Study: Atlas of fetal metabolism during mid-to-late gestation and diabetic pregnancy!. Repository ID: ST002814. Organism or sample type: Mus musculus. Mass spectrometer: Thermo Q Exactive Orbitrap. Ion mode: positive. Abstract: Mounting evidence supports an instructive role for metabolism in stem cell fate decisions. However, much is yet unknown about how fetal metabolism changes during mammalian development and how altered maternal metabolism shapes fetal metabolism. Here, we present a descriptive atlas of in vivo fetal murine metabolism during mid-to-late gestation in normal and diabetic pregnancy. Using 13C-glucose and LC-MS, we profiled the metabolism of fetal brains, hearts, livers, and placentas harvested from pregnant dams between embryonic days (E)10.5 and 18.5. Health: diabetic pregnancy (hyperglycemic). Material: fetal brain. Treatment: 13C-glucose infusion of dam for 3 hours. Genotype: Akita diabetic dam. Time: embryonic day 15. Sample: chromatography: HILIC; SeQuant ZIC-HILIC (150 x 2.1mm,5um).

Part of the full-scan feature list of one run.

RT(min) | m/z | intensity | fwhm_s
10.41 | 104.121 | 4.0e4 | 13
10.41 | 104.092 | 3.5e4 | 20
10.41 | 831.071 | 3.4e4 | 13
10.41 | 104.098 | 3.3e4 | 26
10.41 | 342.200 | 3.1e4 | 124
10.41 | 104.113 | 2.7e4 | 20
10.41 | 203.117 | 1.8e4 | 19
10.41 | 397.100 | 1.7e4 | 17
10.41 | 202.996 | 1.6e4 | 17
10.41 | 168.989 | 1.0e4 | 13
10.41 | 264.158 | 8.0e3 | 110
10.46 | 142.938 | 1.0e5 | 17
10.46 | 105.104 | 5.7e4 | 27
10.46 | 137.983 | 5.0e4 | 13
10.46 | 257.931 | 3.3e4 | 17
10.46 | 176.961 | 2.9e4 | 17
10.46 | 262.886 | 2.7e4 | 13
10.46 | 252.976 | 2.5e4 | 13
10.46 | 244.022 | 2.4e4 | 17
10.46 | 198.943 | 1.9e4 | 17
10.46 | 183.964 | 1.7e4 | 17
10.46 | 260.000 | 1.5e4 | 13
10.52 | 104.103 | 9.0e4 | 23
10.52 | 250.037 | 4.0e4 | 61
10.52 | 164.920 | 1.8e4 | 20
10.52 | 158.912 | 1.8e4 | 17
10.52 | 224.978 | 1.7e4 | 17
10.52 | 104.022 | 1.6e4 | 23
10.52 | 354.024 | 1.3e4 | 17
10.52 | 338.029 | 1.2e4 | 14
10.52 | 277.031 | 1.1e4 | 24
10.52 | 193.987 | 1.1e4 | 17
10.52 | 627.940 | 7.6e3 | 20
10.52 | 108.081 | 6.9e3 | 41
10.57 | 117.102 | 4.2e4 | 34
10.57 | 104.081 | 2.5e4 | 14
10.63 | 547.969 | 1.2e5 | 24
10.63 | 506.956 | 9.5e4 | 24
10.63 | 564.995 | 2.9e4 | 24
10.63 | 528.938 | 2.0e4 | 31
10.63 | 541.979 | 1.7e4 | 24
10.63 | 569.951 | 1.5e4 | 24
10.63 | 604.917 | 1.2e4 | 28
10.63 | 422.034 | 9.9e3 | 34
10.63 | 211.848 | 9.2e3 | 48
10.63 | 198.096 | 9.1e3 | 62
10.63 | 397.163 | 8.7e3 | 20
10.63 | 288.252 | 6.0e3 | 48
10.69 | 484.973 | 1.4e5 | 24
10.69 | 523.969 | 6.9e4 | 28
10.69 | 265.110 | 5.5e4 | 41
10.69 | 506.941 | 4.2e4 | 27
10.69 | 466.011 | 3.4e4 | 24
10.69 | 698.967 | 3.1e4 | 21
10.69 | 524.953 | 2.0e4 | 24
10.69 | 175.023 | 1.6e4 | 14
10.69 | 563.946 | 1.6e4 | 28
10.69 | 529.983 | 1.3e4 | 62
10.69 | 334.962 | 1.3e4 | 31
10.69 | 139.002 | 1.1e4 | 14
10.69 | 310.007 | 1.1e4 | 14
10.69 | 104.082 | 1.0e4 | 114
10.69 | 528.922 | 9.8e3 | 24
10.69 | 213.132 | 8.1e3 | 38
10.69 | 92.071 | 7.3e3 | 97
10.69 | 232.117 | 6.6e3 | 101
10.75 | 230.989 | 2.0e5 | 21
10.75 | 297.055 | 1.9e5 | 28
10.75 | 256.029 | 8.7e4 | 24
10.75 | 193.033 | 6.3e4 | 21
10.75 | 606.081 | 6.2e4 | 17
10.75 | 407.041 | 5.7e4 | 17
10.75 | 296.096 | 5.7e4 | 21
10.75 | 224.075 | 3.7e4 | 21
10.75 | 147.028 | 3.6e4 | 21
10.75 | 274.039 | 3.5e4 | 24
10.75 | 205.129 | 3.2e4 | 24
10.75 | 354.005 | 2.1e4 | 31
10.75 | 407.028 | 1.7e4 | 14
10.75 | 363.138 | 1.6e4 | 17
10.75 | 426.102 | 1.6e4 | 21
10.75 | 409.047 | 1.6e4 | 14
10.75 | 720.950 | 1.3e4 | 14
10.75 | 272.006 | 1.1e4 | 24
10.75 | 628.064 | 1.1e4 | 21
10.75 | 429.010 | 1.1e4 | 14
10.75 | 238.091 | 1.0e4 | 17
10.75 | 104.043 | 8.6e3 | 47
10.75 | 241.085 | 7.8e3 | 20
10.75 | 188.091 | 6.6e3 | 24
10.75 | 561.967 | 6.5e3 | 17
10.75 | 104.074 | 6.2e3 | 62
10.80 | 264.070 | 5.9e4 | 21
10.80 | 368.039 | 5.5e4 | 21
10.80 | 278.011 | 3.8e4 | 34
10.80 | 286.052 | 3.5e4 | 17
10.80 | 385.066 | 2.3e4 | 17
10.80 | 313.032 | 1.7e4 | 24
10.80 | 256.041 | 1.4e4 | 14
10.80 | 270.180 | 1.0e4 | 113
